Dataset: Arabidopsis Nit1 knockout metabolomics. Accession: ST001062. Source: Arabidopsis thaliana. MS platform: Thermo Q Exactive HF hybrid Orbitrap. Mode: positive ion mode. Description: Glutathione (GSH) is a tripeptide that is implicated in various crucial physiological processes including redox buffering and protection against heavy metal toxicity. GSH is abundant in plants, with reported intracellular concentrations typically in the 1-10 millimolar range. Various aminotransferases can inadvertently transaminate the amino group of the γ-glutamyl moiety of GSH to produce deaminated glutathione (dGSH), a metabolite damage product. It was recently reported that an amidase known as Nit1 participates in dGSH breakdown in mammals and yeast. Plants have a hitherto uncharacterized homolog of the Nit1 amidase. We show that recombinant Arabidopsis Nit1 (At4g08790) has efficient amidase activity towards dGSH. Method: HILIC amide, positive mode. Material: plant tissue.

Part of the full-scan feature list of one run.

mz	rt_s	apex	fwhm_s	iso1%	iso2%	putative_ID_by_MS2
102.128	154	7.8e8	3	0	-	C6H16N+
103.131	154	5.2e7	3	3	-
266.244	155	1.7e7	2	14	-
61.040	158	1.5e7	4	1	-
278.124	160	8.7e7	5	12	2	C11H20NO7+
81.034	160	1.5e7	3	6	-	C5H5O+
247.108	160	9.3e6	11	16	-	N-Acetyltryptophan, C13H14N2O3 [M+H]+
81.034	162	1.2e7	4	-	-	C5H5O+
88.112	163	1.4e7	3	6	-
354.068	166	1.8e8	5	14	8
369.118	166	1.2e7	9	-	-	C17H21O9+
207.065	170	3.3e8	9	12	1	C11H11O4+
425.085	170	2.5e7	9	18	6
387.129	170	1.9e7	11	-	-
175.039	170	8.3e6	9	12	-	C10H7O3+
291.236	170	9.9e6	3	17	-
404.155	172	1.4e8	8	20	3
226.079	172	8.7e7	9	8	1
74.096	174	4.0e7	1	11	-
74.097	174	9.8e7	2	5	-
278.124	176	4.1e7	5	14	2	C11H20NO7+
130.086	176	1.8e7	2	7	-
216.123	179	4.9e7	7	11	1
147.095	179	9.4e6	2	6	4
207.138	182	1.0e8	6	14	1
387.202	182	1.6e7	6	21	-
404.228	182	1.3e7	6	21	-	C19H34NO8+
225.149	182	9.0e6	6	-	-
60.081	182	3.3e7	2	5	-
118.123	183	1.8e8	2	0	-
119.126	183	1.2e7	2	3	-
104.107	184	9.7e8	2	7	-	C5H14NO [M]+
113.164	185	5.6e7	3	5	-
103.058	189	1.2e8	2	6	3	C5H11S+
120.084	189	1.6e7	2	7	4	C5H14NS+
286.274	191	1.1e7	3	16	-
354.068	193	8.6e7	4	13	8
164.074	193	2.2e7	7	6	4
147.047	193	1.7e7	7	6	4
369.118	193	1.5e7	4	20	3	C17H21O9+
340.052	193	1.1e7	4	12	8
100.112	194	1.4e8	2	7	-
486.234	195	1.1e7	2	24	5
151.042	196	1.1e7	5	-	-
133.032	196	1.1e7	4	-	-
133.032	197	1.1e7	3	7	6
220.118	198	4.2e8	6	10	1	pantothenic acid, C9H17NO5 [M+H]+
209.154	198	1.0e7	7	16	-
355.103	198	9.3e6	6	17	2
207.065	201	2.4e8	9	12	1	C11H11O4+
404.156	201	9.3e7	8	19	3
425.085	201	2.6e7	8	17	7
387.129	201	1.4e7	10	19	-
130.050	205	1.2e7	30	-	-	C5H8NO3+
207.138	205	6.9e7	9	13	1
404.228	205	1.7e7	7	19	-	C19H34NO8+
225.148	205	1.1e7	8	15	-
138.055	211	2.6e7	9	7	-
130.050	214	1.7e7	16	6	-
162.055	214	1.5e7	7	9	-	Indole-3-carboxylic acid, C9H7NO2 [M+H]+
130.065	214	8.8e6	3	9	-
159.044	217	1.5e7	4	12	-	C10H7O2+
381.095	244	1.1e7	9	19	6
289.056	253	1.8e7	11	13	-	C11H13O9+
360.166	260	2.7e7	8	18	3
390.176	261	1.5e7	6	19	3	Syringin, C17H24O9 [M+NH4]+
193.086	261	1.1e7	6	12	-	C11H13O3+
289.092	261	9.9e6	8	13	2	C12H17O8+
411.106	261	8.5e6	5	19	7
136.062	262	2.3e7	2	-	-	C5H6N5+
136.062	267	9.0e7	5	5	-	C5H6N5+
124.039	279	2.6e7	2	7	-
286.092	280	1.9e7	3	12	2	C12H16NO7+
348.202	280	1.8e7	8	17	2	C16H30NO7+
230.139	280	1.4e7	17	12	-
361.197	280	1.3e7	6	17	3	C16H29N2O7+
117.085	280	4.8e7	1	1	-
117.085	283	5.0e8	5	4	-
236.114	283	2.9e7	7	9	10	C10H22NOS2+
233.163	283	2.3e7	4	8	-
398.167	283	2.0e7	7	18	8
464.280	283	1.2e7	3	20	3
118.088	285	1.7e7	3	-	-
104.107	287	1.0e9	3	-	-	C5H14NO [M]+
268.104	287	5.8e7	4	10	1	C10H13N5O4 [M+H]+
104.107	289	1.9e9	2	-	-	C5H14NO [M]+
113.164	289	7.0e7	8	-	-
425.121	291	1.2e7	5	-	-
404.192	291	1.1e7	4	23	3	C18H30NO9+
104.107	291	2.1e9	5	6	-	C5H14NO [M]+
579.171	295	1.9e7	4	30	7	Kaempferitrin, C27H30O14 [M+H]+
141.066	297	2.2e7	5	6	-
100.112	297	2.0e7	3	7	-
222.098	298	1.8e7	4	9	8
384.151	298	1.2e7	4	15	8
104.107	298	1.3e9	2	5	-	C5H14NO [M]+
113.164	299	6.3e7	5	-	-
104.107	300	1.8e9	3	5	-	C5H14NO [M]+
236.114	301	4.2e7	3	10	7	C10H22NOS2+
398.167	301	2.8e7	3	18	7
